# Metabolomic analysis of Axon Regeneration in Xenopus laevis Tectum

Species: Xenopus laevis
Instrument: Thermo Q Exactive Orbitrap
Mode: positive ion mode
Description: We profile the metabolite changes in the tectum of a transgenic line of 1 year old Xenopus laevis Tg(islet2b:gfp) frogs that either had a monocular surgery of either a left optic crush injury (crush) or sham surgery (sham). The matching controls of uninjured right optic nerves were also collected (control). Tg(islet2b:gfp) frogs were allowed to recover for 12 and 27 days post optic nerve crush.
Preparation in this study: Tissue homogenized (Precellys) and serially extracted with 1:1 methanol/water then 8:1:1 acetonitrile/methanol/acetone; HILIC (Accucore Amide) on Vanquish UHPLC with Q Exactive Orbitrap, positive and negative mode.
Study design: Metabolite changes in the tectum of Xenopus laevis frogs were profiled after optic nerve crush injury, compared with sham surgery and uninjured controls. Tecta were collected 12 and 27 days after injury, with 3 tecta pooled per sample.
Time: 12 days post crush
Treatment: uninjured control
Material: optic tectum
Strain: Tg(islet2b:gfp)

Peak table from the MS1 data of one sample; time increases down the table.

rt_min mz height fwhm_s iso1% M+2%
2.94 299.2681 7.9e4 14 - -
2.94 464.3448 7.7e4 10 - -
2.94 322.1342 7.5e4 19 - -
2.96 99.0554 8.9e4 73 - -
2.96 151.0609 8.0e4 25 - -
2.96 223.1725 7.5e4 52 - -
3.01 139.0691 1.2e5 130 - -
3.05 152.0813 6.4e5 48 - -
3.05 166.0717 5.4e5 25 - -
3.05 250.1036 4.1e5 15 - -
3.05 420.3301 1.3e5 64 - -
3.05 168.1224 1.3e5 64 - -
3.05 89.7287 1.2e5 4 - -
3.05 229.2347 9.1e4 25 - -
3.05 166.0857 8.5e4 27 - -
3.05 192.1223 8.1e4 28 - -
3.05 213.1518 7.7e4 23 - -
3.07 83.0525 1.5e5 16 - -
3.07 137.0482 1.3e5 14 - -
3.07 83.0405 1.3e5 16 - -
3.08 84.0577 6.9e5 8 - -
3.08 86.7268 1.8e5 3 - -
3.08 83.0808 9.4e4 32 - -
3.10 313.3199 6.7e5 32 19 -
3.10 352.1809 4.5e5 24 23 -
3.10 282.3144 3.6e5 5 - -
3.10 256.2623 3.1e5 29 - -
3.10 285.3268 2.6e5 9 - -
3.10 312.2883 2.6e5 5 - -
3.10 316.3197 2.5e5 42 - -
3.10 213.1378 1.9e5 10 - -
3.10 508.3318 1.7e5 8 - -
3.10 402.3561 1.3e5 23 - -
3.10 353.1438 1.2e5 13 - -
3.10 153.1381 9.9e4 80 - -
3.10 274.2729 9.4e4 31 - -
3.10 408.2435 9.0e4 8 - -
3.10 665.4635 8.3e4 24 - -
3.10 577.4116 8.3e4 28 - -
3.12 324.1498 1.0e6 29 21 -
3.12 146.1170 9.4e5 5 - -
3.12 348.2089 9.3e5 19 23 -
3.12 258.2781 9.1e5 27 - -
3.12 299.3044 8.0e5 45 18 -
3.12 271.2732 7.7e5 45 - -
3.12 71.0245 6.2e5 71 - -
3.12 314.3039 6.0e5 32 25 -
3.12 228.2313 5.9e5 25 - -
3.12 285.2888 5.5e5 34 - -
3.12 139.1225 4.6e5 32 - -
3.12 320.2879 4.0e5 29 - -
3.12 182.1897 3.7e5 28 - -
3.12 346.2209 3.2e5 22 - -
3.12 184.1705 2.6e5 9 - -
3.12 378.1964 2.6e5 15 - -
3.12 118.0861 2.5e5 112 - -
3.12 320.2935 1.9e5 9 - -
3.12 880.5744 1.7e5 13 - -
3.12 360.2364 1.7e5 26 - -
3.12 179.1536 1.7e5 21 - -
3.12 708.4864 1.5e5 16 - -
3.12 142.1222 1.5e5 28 - -
3.12 270.2780 1.4e5 9 - -
3.12 369.3824 1.4e5 13 - -
3.12 165.1381 1.3e5 18 - -
3.12 277.0765 1.3e5 35 - -
3.12 244.2261 1.2e5 24 - -
3.12 188.1638 1.2e5 13 - -
3.12 600.3910 1.1e5 26 - -
3.12 199.1222 1.1e5 22 - -
3.12 332.2700 1.0e5 38 - -
3.12 296.2935 1.0e5 8 - -
3.12 536.3628 1.0e5 8 - -
3.12 169.0965 9.1e4 27 - -
3.12 312.2155 8.7e4 28 - -
3.12 286.2728 8.7e4 14 - -
3.14 170.1548 1.4e5 20 - -
3.19 244.1514 1.8e5 21 - -
3.19 89.3934 9.7e4 12 - -
3.19 826.5345 8.4e4 25 - -
3.20 854.5663 9.5e5 18 60 16
3.20 852.5501 6.7e5 17 53 -
3.20 209.1640 6.0e5 29 15 -
3.20 186.1481 3.4e5 26 - -
3.20 802.5346 1.1e5 31 - -
3.20 89.8412 9.2e4 6 - -
3.22 229.1326 7.6e5 27 16 -
3.22 554.2854 3.2e5 22 - -
3.22 831.5696 2.0e5 16 - -
3.22 440.2658 1.1e5 48 - -
3.22 820.6088 9.5e4 10 - -
3.22 812.6035 9.4e4 27 - -
3.22 816.5865 7.9e4 30 - -
3.24 96.0558 3.7e5 118 - -
3.24 79.0295 1.9e5 115 - -
3.24 528.2699 1.3e5 30 - -
3.24 84.6194 1.2e5 14 - -
3.26 829.5534 1.2e5 29 - -
3.27 83.0530 1.7e5 9 - -
3.27 196.1518 1.3e5 40 - -
3.27 81.1696 1.0e5 15 - -
3.27 457.2922 9.5e4 74 - -
3.27 286.2922 9.1e4 29 - -
3.29 81.3935 6.8e5 8 - -
3.29 94.0653 6.7e5 44 7 -
3.29 732.5840 9.6e4 5 - -
3.31 772.5818 9.2e4 22 - -
3.33 792.5873 8.6e5 23 49 -
3.33 818.6025 7.8e5 14 42 -
3.33 744.5871 7.1e5 19 46 -
3.33 89.6174 6.7e5 22 - -
3.33 84.5082 5.9e5 18 - -
3.33 756.5511 5.6e5 19 55 -
3.33 214.1808 4.7e5 22 - -
3.33 794.6036 4.6e5 13 49 16
3.33 790.5713 4.4e5 14 55 -
3.33 81.5051 4.1e5 18 - -
3.33 754.5351 3.4e5 19 46 -
3.33 830.5664 3.4e5 16 - -
3.33 89.7289 3.1e5 22 - -
3.33 86.7269 3.0e5 12 - -
3.33 620.3897 2.7e5 26 53 -
3.33 764.5559 2.6e5 21 59 -
3.33 700.4522 2.5e5 19 43 -
3.33 84.6197 2.4e5 16 - -
3.33 828.5503 2.4e5 17 - -
3.33 86.9508 2.3e5 20 - -
3.33 275.1378 2.3e5 25 - -
3.33 89.6166 2.3e5 14 - -
3.33 740.4833 2.2e5 9 39 -
3.33 660.4207 2.2e5 24 34 -
3.33 84.2842 2.2e5 17 - -
3.33 717.5593 2.2e5 17 - -
3.33 766.5722 2.1e5 22 62 -
3.33 530.2855 2.1e5 30 37 -
3.33 508.3014 2.1e5 24 - -
3.33 752.5195 1.8e5 8 55 -
3.33 81.1697 1.4e5 13 - -
3.33 714.4672 1.4e5 8 - -
3.33 92.5080 1.3e5 15 - -
3.33 89.8413 1.3e5 8 - -
3.33 86.8384 1.3e5 22 - -
3.33 89.3935 1.2e5 10 - -
3.33 480.2701 1.2e5 17 - -
3.33 580.3585 1.2e5 46 - -
3.33 720.5780 1.1e5 12 - -
3.33 555.2889 1.0e5 35 - -
3.33 184.1702 1.0e5 7 - -
3.33 87.0623 1.0e5 19 - -
3.33 698.4364 9.5e4 20 - -
3.33 742.5717 9.2e4 15 - -
3.33 84.3957 9.1e4 15 - -
3.33 89.8405 8.7e4 15 - -
3.33 81.6166 8.5e4 23 - -
3.33 770.6027 7.8e4 17 - -
3.34 744.5513 1.8e5 19 - -
3.34 371.3254 9.5e4 42 - -
3.34 794.5657 7.5e4 19 - -
3.41 89.8413 7.7e4 4 - -
3.43 704.5196 9.4e5 18 - -
3.43 96.0639 8.6e5 76 - -
3.43 718.5719 7.5e5 18 45 -
3.43 747.6063 6.9e5 18 28 -
3.43 763.5909 2.2e5 26 - -
3.43 84.5074 1.8e5 19 - -
3.43 728.5194 1.6e5 19 41 -
3.43 736.5742 1.6e5 20 - -
3.43 143.0810 1.6e5 40 - -
3.43 103.0584 1.5e5 118 - -
3.43 79.0421 1.4e5 125 - -
3.43 284.3219 1.0e5 24 - -
3.45 195.1485 1.1e6 42 - -
3.45 706.5359 6.8e5 25 49 -
3.45 734.5680 6.3e5 21 - -
3.45 716.5559 4.9e5 17 - -
3.45 746.5670 3.2e5 18 62 -
3.45 772.6186 2.2e5 17 51 -
3.45 249.2243 2.1e5 23 - -
3.45 284.3260 1.5e5 15 - -
3.45 718.5361 1.4e5 18 58 -
3.45 343.2941 1.3e5 43 - -
3.45 215.1171 9.0e4 32 - -
3.45 95.0621 8.6e4 10 - -
3.45 754.4991 7.7e4 21 - -
3.47 81.3929 2.6e5 9 - -
3.47 788.6140 2.4e5 14 52 -
3.47 676.4523 8.8e4 25 - -
3.48 650.4366 4.9e5 28 - -
3.48 735.5712 4.7e5 20 - -
3.48 705.5230 3.8e5 18 - -
3.48 622.4055 3.2e5 28 - -
3.48 213.1048 2.2e5 26 - -
3.48 227.1203 2.0e5 28 - -
3.48 648.4210 1.8e5 24 - -
3.48 634.4052 1.2e5 30 41 -
3.50 674.4364 1.5e5 23 - -
3.50 636.4572 1.1e5 9 - -
3.50 708.5419 1.0e5 13 - -
3.50 690.5405 1.0e5 24 - -
3.50 199.1619 8.8e4 28 - -
3.50 678.4679 8.3e4 20 - -
3.52 81.0463 1.2e5 8 - -
3.54 80.0498 8.1e5 50 - -
3.54 100.0758 1.0e5 122 - -
3.55 81.0462 1.2e5 12 - -
3.55 184.0725 1.2e5 8 - -
3.55 90.0552 7.9e4 72 - -
3.57 464.3117 4.4e5 21 - -
3.57 594.3740 1.4e5 39 - -
3.57 180.1376 9.5e4 39 - -
3.57 548.2725 8.0e4 17 - -
3.59 167.1537 3.2e5 4 - -
3.61 74.0978 8.5e4 16 - -
3.62 880.5087 8.0e5 28 - -
3.62 210.1481 3.4e5 34 19 -
3.62 126.1274 2.5e5 26 - -
3.62 530.3219 2.2e5 17 - -
3.62 651.4398 1.8e5 22 - -
3.62 101.1074 1.7e5 39 - -
3.62 83.0858 1.2e5 31 - -
3.62 84.2842 1.1e5 8 - -
3.62 289.1170 1.0e5 22 - -
3.62 426.3560 9.2e4 16 - -
3.62 226.1276 8.6e4 68 - -
3.62 555.3618 8.4e4 25 - -
3.64 528.3066 5.6e5 26 37 -
3.64 181.1328 5.1e5 23 11 -
3.64 136.1116 4.5e5 39 - -
3.64 127.0863 3.9e5 32 - -
3.64 236.1497 3.9e5 20 - -
3.64 259.1431 3.8e5 22 16 -
3.64 245.1275 3.2e5 19 - -
3.64 460.2075 1.5e5 25 - -
3.64 144.1378 1.5e5 39 - -
3.64 504.3065 1.4e5 23 - -
3.64 81.0463 1.3e5 16 - -
3.64 230.1758 1.1e5 34 - -
3.64 623.4087 1.1e5 29 - -
3.64 178.1332 1.1e5 35 - -
3.64 465.3151 1.1e5 26 - -
3.64 186.1498 1.0e5 19 - -
3.64 524.2746 9.7e4 16 - -
3.64 428.3718 9.6e4 17 - -
3.64 357.3461 9.0e4 17 - -
3.64 136.0753 9.0e4 107 - -
3.66 480.3065 9.5e5 28 25 -
3.66 420.1764 1.4e5 23 - -
3.66 83.0674 8.8e4 19 - -
3.68 881.5121 4.4e5 28 52 29
3.69 84.0577 8.4e5 28 - -
3.69 130.0859 1.1e5 55 - -
3.71 171.1485 3.4e5 29 - -
3.71 452.2753 2.7e5 23 25 -
3.73 454.2909 3.7e5 31 23 -
3.73 478.2909 2.3e5 28 - -
3.73 203.1479 8.2e4 21 - -
3.75 522.3322 1.7e5 14 - -
3.76 547.3568 9.2e4 21 - -
3.78 570.3533 7.7e5 21 38 -
3.78 88.1124 3.0e5 30 - -
3.78 155.1173 3.0e5 43 - -
3.78 225.1589 1.2e5 30 - -
3.78 197.1278 9.0e4 47 - -
3.78 113.0709 8.7e4 43 - -
3.80 124.1118 2.0e5 54 - -
3.80 572.3688 1.8e5 20 - -
3.80 149.0817 1.6e5 118 - -
3.80 210.1593 8.3e4 41 - -
3.82 482.3221 3.8e5 27 26 -
3.82 494.3023 1.2e5 10 - -
3.82 211.1433 8.4e4 21 - -
3.83 184.0726 4.8e5 26 - -
3.83 546.3533 2.7e5 25 - -
3.83 380.1453 1.2e5 36 - -
3.83 166.1221 1.1e5 39 - -
3.83 571.3466 1.0e5 32 - -
3.83 550.3266 7.9e4 10 - -
3.83 526.3751 7.9e4 8 - -
3.85 499.3461 1.2e5 22 - -
3.85 179.0399 8.9e4 29 - -
3.87 422.1920 2.1e5 16 - -
3.87 440.2390 1.5e5 23 - -
3.87 987.6362 1.2e5 9 - -
3.87 496.3563 1.1e5 6 - -
3.87 494.3407 1.0e5 6 - -
3.87 434.1921 9.1e4 31 - -
3.87 394.1610 8.4e4 15 - -
3.87 703.5718 8.2e4 14 - -
3.89 502.2544 1.9e5 21 - -
3.89 168.1224 1.2e5 24 - -
3.89 178.1220 9.7e4 72 - -
3.89 340.1142 9.5e4 37 - -
3.89 506.3222 8.0e4 27 - -
3.90 468.3067 7.4e5 18 26 -
3.90 570.3435 6.3e5 21 - -
3.90 508.3379 4.0e5 23 31 -
3.90 143.1174 2.9e5 30 - -
3.90 542.2859 2.5e5 23 34 -
3.90 548.3687 1.2e5 15 - -
3.90 836.5400 1.1e5 29 - -
3.90 550.3844 1.1e5 21 - -
3.92 412.2078 6.5e5 24 - -
3.92 492.3065 3.7e5 19 32 38
3.92 518.3221 2.4e5 14 21 -
3.92 508.3742 2.3e5 18 30 -
3.92 462.2232 2.1e5 23 - -
3.92 396.1766 1.3e5 21 - -
3.92 345.3098 1.0e5 24 - -
3.92 362.2521 1.0e5 18 - -
3.92 356.1454 9.4e4 13 - -
3.92 480.3431 8.9e4 7 - -
3.92 516.3055 8.2e4 21 - -
3.94 269.0869 7.9e5 21 12 -
3.94 152.0562 6.4e5 17 - -
3.94 384.1765 2.5e5 22 - -
3.94 476.2390 1.7e5 20 - -
3.94 127.1227 1.6e5 42 - -
3.94 382.1609 1.5e5 26 - -
3.94 989.6526 1.5e5 13 78 -
3.94 808.5817 1.3e5 12 - -
3.94 436.2078 1.3e5 26 - -
3.96 72.0812 6.6e5 71 - -
3.96 167.1173 6.1e5 25 - -
3.96 164.0912 3.4e5 37 - -
3.96 167.0632 9.5e4 26 - -
3.96 106.0526 7.5e4 47 - -
3.97 153.0896 6.8e5 4 - -
3.97 77.0713 1.5e5 90 - -
3.97 504.3408 1.1e5 10 - -
3.99 84.0577 7.4e5 17 - -
3.99 98.0966 1.5e5 64 - -
4.02 97.0762 7.2e5 61 7 -
4.02 198.1117 1.5e5 19 - -
4.02 159.1123 1.4e5 28 - -
4.02 317.2786 1.1e5 25 - -
4.02 315.2630 1.1e5 23 - -
4.02 112.0950 1.0e5 39 - -
4.02 342.1299 9.7e4 29 - -
4.04 246.2054 8.2e5 26 15 -
4.04 135.0145 2.1e5 21 - -
4.04 413.2110 1.1e5 24 - -
4.06 130.0972 1.8e5 31 - -
4.06 170.1282 1.6e5 38 - -
4.06 522.3743 1.2e5 9 - -
4.06 206.1743 8.2e4 23 - -
4.08 91.1134 7.9e5 102 - -
4.08 70.0656 1.3e5 80 - -
4.09 101.0710 3.5e5 91 - -
4.09 84.0811 2.1e5 115 - -
4.11 100.0870 8.0e5 53 - -
4.11 71.0245 4.6e5 48 - -
4.11 554.3908 3.5e5 17 25 -
4.11 580.4062 3.3e5 16 39 -
4.11 552.3750 3.2e5 17 26 -
4.11 295.1277 2.7e5 28 - -
4.11 317.1484 1.9e5 19 26 -
4.11 602.3906 9.4e4 15 - -
4.13 195.0982 2.7e5 27 - -
4.13 626.3905 1.3e5 17 43 -
4.13 99.0918 1.1e5 45 - -
4.13 165.0250 1.1e5 29 - -
4.16 72.0812 7.3e5 34 - -
4.16 153.1017 7.0e5 30 - -
4.16 141.1017 4.3e5 42 - -
4.16 521.3332 4.2e5 4 - -
4.16 243.1820 2.9e5 3 - -
4.16 183.1122 2.7e5 28 - -
4.16 150.0768 1.2e5 10 - -
4.16 278.2315 8.0e4 44 - -
4.18 485.3566 3.4e5 4 - -
4.18 427.2441 1.8e5 22 - -
4.18 574.3120 9.6e4 19 - -
4.22 155.0866 6.8e5 24 - -
4.22 322.2397 2.2e5 22 - -
4.22 83.0563 2.1e5 5 - -
4.22 496.2651 1.4e5 16 - -
4.22 158.1170 1.3e5 42 - -
4.22 268.1314 8.2e4 15 - -
4.22 628.3334 7.7e4 13 - -
4.22 210.0787 7.5e4 17 - -
4.23 337.1450 8.7e5 27 20 -
4.23 254.1588 5.6e5 29 11 -
4.23 117.1133 4.8e5 24 - -
4.23 296.2088 3.6e5 14 - -
4.23 572.2963 2.5e5 16 31 -
4.23 123.0915 2.2e5 26 - -
4.23 182.1282 1.9e5 41 - -
4.23 160.1326 1.8e5 34 - -
4.23 524.2963 1.5e5 26 - -
4.23 546.2805 1.5e5 26 - -
4.23 102.1296 1.4e5 15 - -
4.23 298.2058 1.2e5 16 - -
4.23 176.1275 8.2e4 36 - -
4.25 210.1275 1.1e5 12 - -
4.25 176.1388 1.0e5 7 - -
4.29 174.1483 7.5e4 32 - -
4.30 83.0562 2.7e5 6 - -
4.30 167.1537 2.6e5 9 - -
4.30 206.1016 1.7e5 14 - -
4.34 87.0556 2.5e5 59 - -
